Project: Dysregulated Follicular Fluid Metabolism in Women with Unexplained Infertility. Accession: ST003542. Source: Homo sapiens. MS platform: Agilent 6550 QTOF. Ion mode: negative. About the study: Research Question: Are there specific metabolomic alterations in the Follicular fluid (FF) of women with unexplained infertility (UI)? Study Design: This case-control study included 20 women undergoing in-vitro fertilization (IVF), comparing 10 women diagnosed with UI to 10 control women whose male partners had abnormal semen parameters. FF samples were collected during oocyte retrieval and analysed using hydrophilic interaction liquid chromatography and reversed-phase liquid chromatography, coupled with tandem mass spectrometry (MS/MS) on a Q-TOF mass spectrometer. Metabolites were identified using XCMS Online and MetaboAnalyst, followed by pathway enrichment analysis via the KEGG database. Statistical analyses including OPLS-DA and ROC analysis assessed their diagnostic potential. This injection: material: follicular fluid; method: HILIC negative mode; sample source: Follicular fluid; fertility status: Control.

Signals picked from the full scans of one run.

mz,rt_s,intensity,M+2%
146.0408,761,3.7e2,-
221.0604,761,3.6e2,-
165.0311,763,5.3e2,-
203.0533,763,4.3e2,-
488.1558,764,4.3e2,-
224.8332,764,3.3e2,-
255.2263,764,3.1e2,-
515.5535,764,2.5e2,-
375.0931,765,7.3e2,-
255.0126,765,5.2e2,-
450.0620,766,8.6e2,-
177.9062,766,4.9e2,-
451.5690,767,4.7e2,-
186.8684,768,1.2e3,-
400.1194,768,6.4e2,-
306.0602,768,6.0e2,-
237.0556,768,5.4e2,-
138.0160,768,3.7e2,-
461.1597,768,3.7e2,-
387.0978,768,3.6e2,-
330.9921,768,2.8e2,-
297.0788,769,6.5e2,-
168.8307,769,5.1e2,-
293.1693,769,3.9e2,-
332.9089,769,3.5e2,-
432.1267,769,3.5e2,-
232.9208,773,5.2e2,-
198.9476,773,3.2e2,-
424.0853,773,2.8e2,-
190.9940,775,5.7e2,-
402.1242,775,5.7e2,-
309.0394,775,4.4e2,-
150.8850,775,3.1e2,-
268.0795,775,2.8e2,-
617.2855,776,4.5e2,-
404.1357,776,4.0e2,-
149.0407,777,6.4e2,-
450.0605,777,5.4e2,-
292.0956,777,3.6e2,-
525.0543,777,3.5e2,-
390.1143,778,7.3e2,-
453.0672,778,6.1e2,-
194.8973,778,5.5e2,-
245.0342,778,3.7e2,-
122.0210,778,3.5e2,-
279.0334,778,2.8e2,-
193.0441,780,9.6e2,-
254.0333,780,7.2e2,-
375.0892,780,5.1e2,-
233.9985,780,4.6e2,-
110.0206,780,2.9e2,-
202.0467,781,8.0e2,-
198.8668,781,4.6e2,-
224.8344,781,3.6e2,-
335.1217,785,4.9e2,-
401.1237,785,2.9e2,-
108.0424,787,7.1e2,-
354.1408,787,6.4e2,-
151.0225,787,5.7e2,-
516.0452,787,4.8e2,-
267.0665,787,4.7e2,-
334.1339,787,3.6e2,-
349.0814,787,3.3e2,-
178.8285,787,2.7e2,-
201.0112,788,6.5e2,-
414.1367,788,5.2e2,-
457.1819,788,3.7e2,-
287.0651,789,8.0e2,-
378.0823,789,5.1e2,-
258.0540,789,4.4e2,-
238.9064,789,3.3e2,-
544.2030,790,3.0e2,-
165.8314,791,1.2e3,-
375.8918,791,6.0e2,-
360.0965,791,4.2e2,-
276.9253,791,3.7e2,-
208.9288,792,1.2e3,-
389.1050,792,7.7e2,-
371.0988,792,6.2e2,-
167.0150,792,4.9e2,-
291.0263,792,4.2e2,-
465.5630,792,3.0e2,-
405.1721,792,2.5e2,-
617.2902,793,6.8e2,-
437.0668,793,4.3e2,-
171.0131,797,7.5e2,-
128.0068,797,6.1e2,-
481.2194,797,3.6e2,-
397.1616,797,3.0e2,-
473.5668,797,3.0e2,-
270.9348,799,5.5e2,-
547.0675,799,5.1e2,-
257.9189,799,5.0e2,-
330.0740,799,3.3e2,-
455.2018,799,2.6e2,-
361.0912,800,7.2e2,-
328.0109,800,4.9e2,-
259.0175,800,4.4e2,-
135.0258,801,1.6e3,-
208.9266,801,1.0e3,-
254.0362,801,8.7e2,-
402.1284,801,8.1e2,-
255.0105,801,5.4e2,-
529.2414,801,4.8e2,-
137.0287,802,1.0e3,-
203.7940,802,7.3e2,-
391.0965,802,7.3e2,-
395.0915,802,5.4e2,-
412.1049,802,4.5e2,-
297.0815,803,4.6e2,-
419.1147,803,4.5e2,-
298.0262,803,4.5e2,-
432.1322,804,5.6e2,-
319.0805,804,5.2e2,-
310.0896,804,4.9e2,-
177.9039,804,4.8e2,-
170.0136,804,4.1e2,-
192.9582,804,3.7e2,-
318.0901,804,2.9e2,-
359.0930,805,1.5e3,-
251.0329,808,8.9e2,-
132.9931,808,6.3e2,-
260.8062,808,6.1e2,-
164.9220,808,4.6e2,-
474.1619,808,3.9e2,-
421.0861,808,3.4e2,-
352.1128,808,3.3e2,-
442.0629,810,7.3e2,-
391.0900,810,6.2e2,-
190.9959,810,5.3e2,-
442.0937,810,5.0e2,-
277.0455,810,4.9e2,-
387.0921,810,4.2e2,-
206.0328,810,4.1e2,-
187.0653,810,3.4e2,-
383.1741,810,3.1e2,-
200.8000,811,1.1e3,-
198.8692,811,6.4e2,-
502.1990,811,5.6e2,-
473.1681,811,5.3e2,-
109.0268,811,5.2e2,-
365.0391,811,3.6e2,-
378.0827,811,3.3e2,-
151.0228,812,7.4e2,-
238.0456,812,6.2e2,-
360.1001,812,4.6e2,-
321.0653,812,4.4e2,-
259.0645,812,3.1e2,-
299.9452,813,7.9e2,-
442.5647,813,4.9e2,-
334.1378,813,4.2e2,-
311.1618,813,3.6e2,-
709.0799,813,3.2e2,-
457.1792,813,3.1e2,-
254.0398,814,7.9e2,-
305.0601,814,7.8e2,-
518.0558,814,6.3e2,-
291.0250,814,6.2e2,-
333.1004,814,5.4e2,-
273.0266,814,4.6e2,-
401.1217,814,4.3e2,-
268.0783,814,4.0e2,-
196.0238,814,3.7e2,-
118.9767,814,3.1e2,-
414.1043,815,7.4e2,-
425.0809,815,6.8e2,-
138.0153,815,5.6e2,-
153.0157,815,4.5e2,-
401.0696,815,4.5e2,-
321.0719,815,4.2e2,-
502.0622,815,3.4e2,-
243.8735,815,3.2e2,-
429.0710,815,3.1e2,-
275.0426,816,7.1e2,-
177.9023,816,4.9e2,-
461.1559,816,4.2e2,-
224.8324,816,3.5e2,-
259.0168,816,3.5e2,-
208.9285,820,1.2e3,-
351.0841,820,5.7e2,-
451.5690,820,5.3e2,-
473.5642,820,3.3e2,-
279.0317,822,3.5e2,-
362.1291,823,8.7e2,-
309.0416,823,5.6e2,-
203.8263,823,5.4e2,-
318.0504,823,4.4e2,-
129.0495,823,3.4e2,-
330.9949,823,3.1e2,-
221.8971,823,3.0e2,-
430.1300,824,7.6e2,-
174.0531,824,7.4e2,-
254.0161,824,6.5e2,-
258.0537,824,5.0e2,-
263.8819,824,4.5e2,-
167.0156,824,3.5e2,-
487.5549,824,3.1e2,-
516.0375,824,2.6e2,-
389.1043,825,8.6e2,-
529.2390,825,6.5e2,-
